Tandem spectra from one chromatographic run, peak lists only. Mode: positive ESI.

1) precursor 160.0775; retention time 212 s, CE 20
100.076 (100)

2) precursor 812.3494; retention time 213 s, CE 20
87.080 (14)
89.060 (60)
103.075 (36)
129.091 (13)
133.085 (42)
147.100 (22)
191.128 (17)
333.145 (100)
334.146 (24)
583.260 (15)

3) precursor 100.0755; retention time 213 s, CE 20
100.076 (100)

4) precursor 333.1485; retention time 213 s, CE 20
96.044 (11)
136.075 (15)
162.090 (10)
174.090 (17)
190.085 (15)
191.081 (12)
216.101 (13)
231.112 (12)
315.134 (20)
333.145 (100)

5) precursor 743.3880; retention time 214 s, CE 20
89.060 (10)
103.075 (6)
117.090 (2)
133.085 (8)
147.100 (4)
191.127 (3)
333.144 (100)
334.148 (17)
335.151 (4)
743.390 (3)

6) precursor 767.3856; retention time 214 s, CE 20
89.060 (6)
103.076 (4)
133.085 (6)
147.101 (3)
177.111 (2)
333.145 (100)
334.148 (18)
335.149 (2)
767.385 (3)

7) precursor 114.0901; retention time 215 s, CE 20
70.065 (86)
114.091 (100)

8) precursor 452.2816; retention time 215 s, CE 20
98.984 (15)
155.009 (53)
173.020 (21)
263.236 (38)
337.274 (100)
338.279 (25)
339.289 (52)
417.241 (56)
418.242 (14)
419.254 (34)

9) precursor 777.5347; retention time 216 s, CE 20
87.045 (20)
89.060 (84)
101.059 (24)
103.075 (62)
133.085 (85)
147.101 (45)
177.110 (28)
191.127 (27)
333.145 (100)
334.146 (21)

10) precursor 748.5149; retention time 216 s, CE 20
87.045 (31)
87.081 (32)
89.060 (100)
103.076 (52)
117.091 (27)
133.085 (82)
147.101 (47)
191.126 (29)
315.134 (48)
333.146 (56)

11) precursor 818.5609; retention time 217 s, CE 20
89.060 (68)
101.060 (26)
103.075 (75)
133.085 (51)
147.101 (34)
177.110 (25)
191.127 (24)
333.144 (100)
334.149 (32)
393.239 (33)

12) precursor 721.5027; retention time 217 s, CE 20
87.080 (33)
89.059 (98)
101.060 (23)
103.075 (55)
133.086 (62)
147.101 (45)
177.109 (27)
191.126 (28)
238.088 (37)
333.145 (100)

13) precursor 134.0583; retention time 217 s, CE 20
86.098 (80)
134.059 (100)

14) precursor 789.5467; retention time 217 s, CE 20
89.060 (25)
101.059 (5)
103.076 (15)
129.090 (5)
133.086 (20)
145.122 (4)
147.100 (8)
191.126 (8)
333.145 (100)
334.149 (15)

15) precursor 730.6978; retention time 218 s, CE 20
87.081 (29)
89.060 (100)
101.059 (31)
101.097 (24)
103.075 (52)
133.085 (81)
147.101 (34)
177.110 (26)
191.127 (43)
333.146 (24)

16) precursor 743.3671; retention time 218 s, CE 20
89.059 (15)
103.076 (9)
133.085 (11)
147.100 (7)
159.138 (4)
177.111 (4)
191.126 (4)
333.145 (100)
334.148 (21)
335.149 (3)

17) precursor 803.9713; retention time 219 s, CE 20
89.060 (100)
103.075 (48)
117.093 (23)
131.105 (23)
133.085 (75)
147.101 (48)
191.126 (24)
313.275 (23)
333.145 (34)
393.240 (58)

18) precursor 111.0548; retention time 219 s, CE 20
83.060 (44)
111.055 (100)

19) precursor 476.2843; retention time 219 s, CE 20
98.984 (48)
173.019 (38)
269.226 (40)
287.236 (73)
289.252 (33)
361.273 (100)
362.276 (31)
363.291 (50)
441.237 (51)
459.248 (33)

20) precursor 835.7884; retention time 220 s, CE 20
87.080 (28)
89.059 (100)
101.097 (26)
103.076 (44)
133.085 (74)
147.101 (46)
177.111 (24)
191.128 (36)
238.088 (29)
333.143 (35)

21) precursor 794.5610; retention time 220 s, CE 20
89.060 (41)
101.060 (14)
103.075 (25)
133.085 (35)
147.100 (16)
159.136 (11)
177.112 (11)
191.126 (16)
333.145 (100)
334.149 (30)

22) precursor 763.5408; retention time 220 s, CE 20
87.081 (6)
89.060 (22)
101.060 (7)
103.076 (14)
133.085 (18)
147.100 (12)
191.127 (9)
205.141 (5)
333.144 (100)
334.148 (10)

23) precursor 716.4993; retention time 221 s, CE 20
87.044 (20)
89.060 (100)
101.060 (19)
101.095 (22)
103.075 (37)
133.085 (52)
147.101 (43)
177.111 (22)
191.126 (24)
333.145 (26)

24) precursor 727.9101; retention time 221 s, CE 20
87.081 (19)
89.060 (100)
103.076 (54)
133.085 (92)
145.120 (24)
147.100 (50)
159.136 (19)
177.111 (28)
191.126 (33)
333.144 (65)

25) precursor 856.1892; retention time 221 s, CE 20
87.081 (42)
89.060 (100)
103.076 (60)
115.112 (33)
131.105 (32)
133.085 (66)
147.101 (58)
448.308 (72)
576.508 (37)
577.519 (60)

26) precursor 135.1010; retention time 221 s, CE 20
79.054 (100)

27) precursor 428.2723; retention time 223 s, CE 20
71.085 (10)
95.086 (7)
98.984 (12)
155.009 (47)
239.235 (8)
311.259 (10)
313.273 (100)
314.279 (25)
393.241 (78)
394.245 (21)

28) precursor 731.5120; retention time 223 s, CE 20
87.043 (19)
89.060 (100)
101.060 (29)
103.075 (65)
129.090 (23)
133.085 (66)
145.122 (20)
147.101 (48)
177.111 (26)
191.126 (25)

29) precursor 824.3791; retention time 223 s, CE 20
87.080 (24)
89.060 (100)
103.076 (42)
133.085 (67)
147.101 (35)
177.110 (30)
191.127 (24)
333.146 (21)
393.242 (48)
417.239 (35)

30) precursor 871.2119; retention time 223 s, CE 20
89.059 (63)
103.075 (45)
133.086 (50)
263.237 (35)
337.273 (71)
393.240 (42)
417.242 (100)
418.242 (31)
419.255 (45)
869.488 (42)

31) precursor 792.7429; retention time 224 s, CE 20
87.080 (10)
89.060 (31)
103.075 (17)
131.105 (9)
133.085 (28)
147.100 (14)
177.110 (9)
191.127 (10)
333.145 (100)
334.149 (25)

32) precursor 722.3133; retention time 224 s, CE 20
87.044 (20)
87.080 (29)
89.060 (100)
103.075 (69)
133.085 (63)
145.122 (19)
147.100 (48)
177.110 (27)
191.128 (34)
333.146 (49)

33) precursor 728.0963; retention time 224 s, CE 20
87.044 (14)
87.081 (18)
89.060 (100)
101.060 (15)
103.076 (54)
133.085 (62)
147.100 (41)
177.109 (25)
191.127 (33)
333.144 (33)

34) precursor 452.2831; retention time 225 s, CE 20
95.086 (13)
98.984 (16)
155.009 (58)
173.020 (16)
263.237 (34)
337.274 (100)
338.277 (24)
339.289 (44)
417.240 (50)
419.257 (35)

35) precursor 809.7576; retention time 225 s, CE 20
87.044 (22)
89.060 (100)
101.096 (22)
103.075 (51)
133.085 (69)
145.121 (19)
147.100 (34)
177.110 (31)
191.127 (30)
583.257 (18)

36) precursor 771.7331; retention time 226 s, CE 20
87.044 (11)
87.081 (13)
89.060 (52)
101.096 (12)
103.075 (24)
133.085 (41)
147.101 (20)
191.126 (12)
333.145 (100)
334.149 (39)

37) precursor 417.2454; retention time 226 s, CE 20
76.039 (100)
119.086 (75)
155.009 (91)
171.138 (64)

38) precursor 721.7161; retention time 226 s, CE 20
87.044 (17)
87.081 (21)
89.060 (100)
103.075 (46)
133.085 (63)
145.121 (20)
147.100 (33)
177.109 (19)
191.127 (20)
333.145 (31)

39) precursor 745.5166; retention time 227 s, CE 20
89.060 (27)
103.075 (20)
129.092 (6)
133.085 (21)
147.100 (15)
177.110 (9)
191.126 (8)
333.145 (100)
334.149 (23)
335.151 (7)

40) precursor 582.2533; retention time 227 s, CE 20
253.098 (10)
295.108 (51)
296.112 (9)
297.122 (40)
299.137 (6)
466.298 (11)
522.232 (7)
537.250 (11)
538.255 (9)
582.248 (100)

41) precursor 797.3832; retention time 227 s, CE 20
89.060 (100)
101.097 (25)
103.076 (58)
117.091 (27)
133.085 (84)
147.101 (49)
159.137 (23)
161.116 (21)
177.111 (23)
191.127 (38)

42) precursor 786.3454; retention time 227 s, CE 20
87.081 (21)
89.060 (100)
101.096 (22)
103.076 (40)
133.085 (71)
147.100 (42)
159.136 (23)
177.111 (28)
191.127 (33)
333.144 (37)

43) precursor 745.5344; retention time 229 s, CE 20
87.081 (9)
89.060 (37)
101.096 (8)
103.076 (13)
133.085 (27)
145.121 (6)
147.101 (14)
191.127 (9)
333.145 (100)
334.149 (22)

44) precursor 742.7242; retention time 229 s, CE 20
87.080 (5)
89.060 (24)
101.097 (5)
103.075 (14)
133.085 (18)
147.101 (10)
177.111 (7)
191.126 (8)
333.144 (100)
334.148 (20)

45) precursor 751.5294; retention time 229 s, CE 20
87.043 (22)
87.080 (30)
89.059 (100)
103.076 (54)
133.085 (86)
147.101 (43)
177.110 (26)
191.126 (24)
315.132 (29)
333.145 (20)

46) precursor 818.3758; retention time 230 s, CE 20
87.044 (25)
89.060 (100)
101.060 (28)
101.096 (27)
103.076 (61)
133.086 (71)
145.121 (33)
147.102 (46)
333.143 (42)
393.240 (61)

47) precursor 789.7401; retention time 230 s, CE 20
87.044 (16)
89.060 (65)
103.075 (37)
133.085 (40)
147.100 (21)
177.111 (17)
191.128 (13)
205.142 (15)
333.144 (100)
334.148 (23)

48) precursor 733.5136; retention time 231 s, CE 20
87.080 (24)
89.059 (100)
101.096 (25)
103.075 (52)
117.091 (18)
133.085 (75)
145.121 (21)
147.100 (44)
177.110 (29)
191.126 (30)

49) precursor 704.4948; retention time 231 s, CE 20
73.064 (21)
87.044 (21)
87.081 (19)
89.060 (100)
103.076 (58)
133.085 (88)
147.101 (38)
177.112 (19)
191.128 (19)
704.488 (23)

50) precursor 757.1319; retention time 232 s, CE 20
87.080 (25)
89.060 (100)
101.060 (23)
103.076 (49)
115.112 (18)
133.085 (81)
147.100 (42)
177.110 (23)
184.072 (27)
191.126 (28)

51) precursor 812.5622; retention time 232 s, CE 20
89.060 (100)
101.096 (22)
103.075 (60)
115.112 (22)
133.085 (65)
147.101 (47)
177.112 (30)
191.126 (26)
333.145 (39)
583.260 (47)

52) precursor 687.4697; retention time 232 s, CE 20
89.060 (100)
101.060 (18)
101.097 (16)
103.075 (40)
129.089 (21)
133.085 (66)
147.101 (41)
177.111 (26)
191.126 (20)
238.088 (15)

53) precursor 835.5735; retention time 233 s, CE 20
87.080 (31)
89.059 (100)
101.059 (28)
101.097 (27)
103.076 (50)
115.110 (32)
133.084 (65)
147.100 (53)
177.110 (26)
191.126 (21)

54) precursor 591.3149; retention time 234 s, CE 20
155.010 (12)
181.071 (100)
182.073 (11)
313.274 (22)
393.242 (35)
394.243 (10)

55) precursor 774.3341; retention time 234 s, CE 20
89.060 (100)
101.059 (30)
103.076 (61)
133.085 (83)
145.121 (25)
147.100 (71)
161.116 (25)
177.111 (52)
191.127 (29)
333.145 (42)

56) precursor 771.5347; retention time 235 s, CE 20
89.060 (44)
101.096 (10)
103.076 (21)
115.111 (10)
133.085 (43)
147.100 (20)
177.110 (13)
191.128 (13)
333.145 (100)
334.148 (28)

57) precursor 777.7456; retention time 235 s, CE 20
87.044 (21)
89.060 (100)
103.075 (53)
115.111 (16)
117.090 (15)
133.086 (60)
147.101 (41)
177.111 (20)
191.127 (28)
333.144 (21)

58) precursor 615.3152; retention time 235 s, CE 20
155.009 (7)
181.071 (100)
182.072 (6)
263.236 (7)
315.135 (5)
337.274 (17)
339.289 (10)
417.241 (11)
419.259 (9)

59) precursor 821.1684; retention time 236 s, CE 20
87.081 (28)
89.060 (100)
101.096 (33)
103.076 (44)
117.091 (31)
133.086 (83)
147.101 (48)
177.111 (35)
313.274 (42)
393.240 (74)

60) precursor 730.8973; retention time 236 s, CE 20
87.080 (20)
89.060 (100)
101.060 (31)
103.076 (54)
133.085 (81)
145.121 (18)
147.101 (44)
177.110 (30)
191.127 (24)
205.142 (20)

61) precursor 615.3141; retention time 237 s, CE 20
155.009 (8)
181.071 (100)
182.074 (9)
263.238 (5)
315.137 (6)
337.277 (11)
338.278 (4)
339.289 (7)
417.239 (10)
419.258 (9)

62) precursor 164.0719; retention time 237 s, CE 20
100.076 (100)
108.048 (8)

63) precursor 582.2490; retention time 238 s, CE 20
155.009 (10)
253.097 (10)
295.108 (33)
296.109 (8)
297.122 (19)
341.306 (9)
522.224 (7)
537.254 (7)
538.254 (8)
582.248 (100)

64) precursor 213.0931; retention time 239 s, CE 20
170.079 (100)
185.103 (88)

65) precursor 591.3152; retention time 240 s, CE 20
155.010 (5)
181.071 (100)
182.074 (10)
313.273 (8)
393.242 (12)
394.245 (2)
415.213 (2)

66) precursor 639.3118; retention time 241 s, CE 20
89.059 (13)
103.076 (5)
133.085 (6)
181.071 (100)
182.075 (9)
361.275 (6)
441.239 (4)
459.249 (7)

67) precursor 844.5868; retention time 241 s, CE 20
87.080 (48)
89.060 (98)
103.075 (76)
133.085 (100)
147.101 (67)
177.111 (44)
313.275 (46)
333.144 (72)
393.240 (90)
417.240 (51)

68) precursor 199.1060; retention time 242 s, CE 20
70.066 (100)
153.100 (94)

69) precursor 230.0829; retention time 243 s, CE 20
95.086 (18)
134.059 (15)
150.053 (18)
152.070 (100)
153.073 (13)
167.093 (26)
214.144 (20)

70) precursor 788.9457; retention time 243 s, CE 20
89.060 (100)
103.075 (69)
133.085 (85)
147.100 (42)
159.137 (24)
177.112 (25)
191.127 (27)
205.142 (24)
333.145 (80)
786.599 (38)

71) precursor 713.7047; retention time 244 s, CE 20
89.060 (100)
101.060 (20)
101.096 (21)
103.076 (50)
133.085 (69)
145.120 (20)
147.101 (46)
177.111 (40)
191.129 (18)
301.119 (39)

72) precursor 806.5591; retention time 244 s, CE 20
89.060 (100)
101.060 (19)
103.075 (50)
133.085 (53)
147.101 (38)
177.110 (22)
184.074 (20)
191.126 (27)
205.143 (16)
806.566 (43)

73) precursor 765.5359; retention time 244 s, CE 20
87.080 (11)
89.060 (49)
101.059 (11)
103.076 (23)
133.085 (36)
147.101 (23)
177.111 (12)
191.127 (16)
333.144 (100)
334.148 (18)

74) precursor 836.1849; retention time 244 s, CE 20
87.044 (18)
87.080 (22)
89.060 (100)
101.060 (15)
103.075 (46)
115.112 (16)
133.085 (55)
147.101 (32)
177.110 (24)
191.126 (23)

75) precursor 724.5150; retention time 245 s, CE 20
89.060 (100)
101.096 (19)
103.075 (43)
117.091 (15)
133.085 (69)
147.101 (33)
177.111 (24)
191.128 (26)
205.143 (16)
333.147 (26)

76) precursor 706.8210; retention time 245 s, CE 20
87.081 (20)
89.060 (100)
101.060 (24)
103.076 (58)
133.085 (63)
147.100 (38)
161.116 (18)
177.111 (32)
191.128 (25)
301.119 (29)

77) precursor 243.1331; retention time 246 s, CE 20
84.044 (100)
86.096 (64)
130.049 (61)
132.102 (38)

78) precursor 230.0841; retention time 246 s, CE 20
134.060 (22)
150.053 (11)
152.069 (100)
167.092 (21)
214.142 (19)
228.068 (12)

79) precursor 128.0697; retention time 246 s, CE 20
70.065 (100)

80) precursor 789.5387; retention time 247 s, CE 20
89.060 (100)
103.075 (57)
133.085 (81)
147.100 (47)
177.110 (22)
184.072 (32)
191.127 (31)
333.144 (79)
786.600 (38)
787.602 (41)

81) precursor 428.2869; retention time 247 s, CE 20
71.085 (9)
98.985 (10)
155.010 (44)
181.070 (8)
239.235 (10)
311.257 (9)
313.273 (100)
314.278 (22)
393.241 (76)
394.245 (18)

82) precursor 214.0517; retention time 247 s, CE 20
170.078 (84)
185.102 (100)

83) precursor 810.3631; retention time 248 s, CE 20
89.060 (100)
103.075 (52)
133.085 (73)
147.100 (43)
159.137 (25)
177.111 (32)
184.072 (24)
191.127 (35)
583.255 (36)
807.569 (22)

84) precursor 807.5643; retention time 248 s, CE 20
87.081 (22)
89.060 (100)
103.075 (51)
129.090 (22)
133.085 (82)
147.101 (43)
177.111 (31)
184.072 (37)
191.127 (30)
807.563 (28)

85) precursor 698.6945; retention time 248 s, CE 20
73.064 (20)
87.081 (18)
89.060 (100)
101.059 (17)
103.076 (53)
133.085 (68)
147.099 (32)
181.070 (19)
191.127 (22)
414.300 (18)

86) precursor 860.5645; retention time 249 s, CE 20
89.060 (92)
103.075 (39)
133.085 (47)
147.101 (57)
191.126 (38)
414.299 (83)
432.312 (80)
433.317 (33)
450.321 (100)
860.567 (55)

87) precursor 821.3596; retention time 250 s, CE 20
87.044 (31)
87.080 (29)
89.060 (100)
101.060 (26)
103.075 (48)
133.085 (63)
147.101 (35)
177.111 (30)
191.126 (34)
393.241 (42)

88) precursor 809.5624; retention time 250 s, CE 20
89.060 (100)
103.075 (49)
133.085 (78)
147.101 (31)
184.072 (37)
191.127 (37)
583.257 (21)
806.571 (32)
807.573 (25)
809.572 (25)

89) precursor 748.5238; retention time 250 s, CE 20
87.044 (23)
87.080 (25)
89.060 (100)
103.075 (55)
133.085 (79)
145.121 (16)
147.101 (36)
177.110 (30)
191.126 (28)
301.119 (37)

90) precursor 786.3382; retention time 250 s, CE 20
87.081 (26)
89.060 (100)
103.076 (60)
133.085 (79)
147.101 (53)
184.072 (86)
191.125 (26)
205.143 (25)
783.563 (34)
784.581 (100)

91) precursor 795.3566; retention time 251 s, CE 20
89.060 (100)
103.075 (53)
117.091 (21)
133.085 (68)
147.101 (33)
177.111 (20)
191.125 (21)
333.146 (19)
583.256 (24)
792.544 (20)

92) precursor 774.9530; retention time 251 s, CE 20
87.081 (23)
89.060 (100)
101.096 (25)
103.075 (55)
115.111 (21)
133.085 (78)
145.121 (19)
147.100 (51)
177.112 (36)
191.126 (26)

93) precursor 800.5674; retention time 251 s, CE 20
87.043 (21)
89.060 (100)
101.059 (20)
101.096 (22)
103.076 (70)
133.085 (90)
145.121 (20)
147.101 (50)
177.111 (35)
191.127 (35)

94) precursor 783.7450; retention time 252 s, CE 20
87.080 (16)
89.060 (60)
103.075 (42)
133.085 (60)
145.121 (15)
147.101 (31)
177.110 (21)
184.072 (100)
191.127 (21)
333.144 (26)

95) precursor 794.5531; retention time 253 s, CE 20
87.080 (23)
89.060 (100)
101.096 (21)
103.076 (61)
133.085 (82)
147.100 (44)
159.136 (19)
177.111 (31)
191.127 (40)
333.145 (24)

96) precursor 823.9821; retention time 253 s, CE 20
87.080 (21)
89.060 (100)
101.061 (25)
103.075 (53)
133.085 (60)
147.100 (47)
191.127 (28)
313.274 (20)
393.244 (31)
821.567 (22)

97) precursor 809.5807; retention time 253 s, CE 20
89.060 (100)
103.075 (48)
133.085 (70)
147.100 (39)
177.111 (26)
184.073 (40)
191.127 (24)
583.253 (27)
806.566 (25)
809.573 (26)

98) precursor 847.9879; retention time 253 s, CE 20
87.081 (31)
89.060 (100)
103.076 (58)
133.085 (87)
147.100 (56)
177.109 (42)
191.127 (48)
393.240 (65)
417.237 (33)
845.492 (33)

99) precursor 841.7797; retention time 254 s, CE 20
89.060 (100)
101.095 (34)
103.075 (59)
133.085 (84)
145.120 (43)
147.101 (47)
159.137 (31)
177.110 (36)
191.127 (32)
393.241 (41)

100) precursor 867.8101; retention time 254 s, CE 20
87.081 (34)
89.060 (94)
103.075 (85)
117.091 (32)
131.106 (42)
133.084 (100)
145.120 (32)
147.100 (59)
191.126 (39)
417.240 (49)

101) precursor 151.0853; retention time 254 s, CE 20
134.060 (100)

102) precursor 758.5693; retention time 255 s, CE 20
89.060 (27)
101.096 (7)
103.075 (17)
133.085 (23)
147.101 (16)
177.111 (10)
184.072 (74)
191.126 (10)
301.117 (10)
758.568 (100)

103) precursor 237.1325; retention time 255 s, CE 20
88.039 (53)
107.086 (32)
134.096 (100)
192.083 (36)

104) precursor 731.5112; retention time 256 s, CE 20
87.080 (20)
89.060 (100)
103.076 (54)
131.107 (18)
133.085 (69)
147.101 (40)
177.111 (29)
184.071 (57)
191.126 (31)
301.118 (47)

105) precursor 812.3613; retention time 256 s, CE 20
89.060 (100)
103.076 (47)
133.085 (76)
147.100 (49)
177.111 (30)
184.072 (36)
191.127 (30)
583.255 (36)
809.969 (21)
810.603 (33)

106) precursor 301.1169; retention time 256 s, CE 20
255.112 (100)

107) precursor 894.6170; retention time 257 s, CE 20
87.080 (34)
89.059 (100)
101.095 (29)
103.075 (66)
133.085 (80)
145.123 (37)
147.099 (50)
191.125 (31)
419.256 (31)
450.325 (36)

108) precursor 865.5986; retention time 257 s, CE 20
87.080 (36)
89.060 (100)
103.075 (74)
133.085 (74)
145.121 (28)
147.101 (63)
177.111 (27)
191.126 (26)
337.272 (24)
417.241 (31)

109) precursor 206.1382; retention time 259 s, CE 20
76.076 (100)

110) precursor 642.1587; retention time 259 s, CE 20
87.044 (8)
89.060 (28)
103.075 (11)
133.085 (14)
177.109 (9)
642.151 (100)

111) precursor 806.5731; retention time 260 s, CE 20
89.060 (100)
103.076 (60)
131.106 (29)
133.085 (87)
145.121 (28)
147.100 (43)
177.110 (33)
184.072 (65)
496.341 (69)
806.563 (66)

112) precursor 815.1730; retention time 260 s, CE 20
87.081 (27)
89.060 (100)
103.076 (42)
133.086 (79)
145.121 (23)
147.101 (48)
177.111 (38)
184.072 (37)
191.126 (25)
496.340 (62)

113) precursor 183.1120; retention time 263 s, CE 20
124.076 (100)

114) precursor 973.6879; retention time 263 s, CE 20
480.345 (47)
496.340 (90)
497.346 (35)
522.353 (34)
524.372 (100)
525.371 (48)

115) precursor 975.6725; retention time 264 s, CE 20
480.344 (8)
482.359 (3)
496.339 (20)
497.344 (6)
524.373 (10)
525.375 (3)
973.658 (4)
975.676 (100)

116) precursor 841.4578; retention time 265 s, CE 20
89.059 (5)
103.076 (3)
133.087 (5)
147.101 (3)
205.142 (3)
496.340 (100)
497.344 (31)
498.346 (6)

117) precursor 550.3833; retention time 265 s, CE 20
104.107 (76)
105.111 (8)
184.072 (89)
185.077 (8)
496.340 (55)
547.362 (9)
548.370 (87)
550.387 (100)

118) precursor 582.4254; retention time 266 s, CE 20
104.107 (20)
184.072 (20)
522.357 (41)
523.356 (13)
524.371 (100)
525.375 (32)

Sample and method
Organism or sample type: Homo sapiens
MS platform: Bruker Impact II QqTOF
Preparation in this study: Serum extracted with methanol and methyl tert-butyl ether, polar phase reconstituted in acetonitrile/water; HILIC (SeQuant ZIC-pHILIC) LC-MS/MS on Bruker Impact II QqTOF, data-dependent acquisition, positive mode.
Study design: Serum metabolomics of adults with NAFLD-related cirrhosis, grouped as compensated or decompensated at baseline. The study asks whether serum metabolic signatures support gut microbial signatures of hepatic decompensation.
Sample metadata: clinical group: compensated NAFLD-related cirrhosis; method: HILIC; SeQuant ZIC-pHILIC Column; Bruker Impact II QqTOF; material: serum; chromatography: HILIC; SeQuant ZIC-pHILIC Column
Data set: Cirrhosis-related metabolomics study
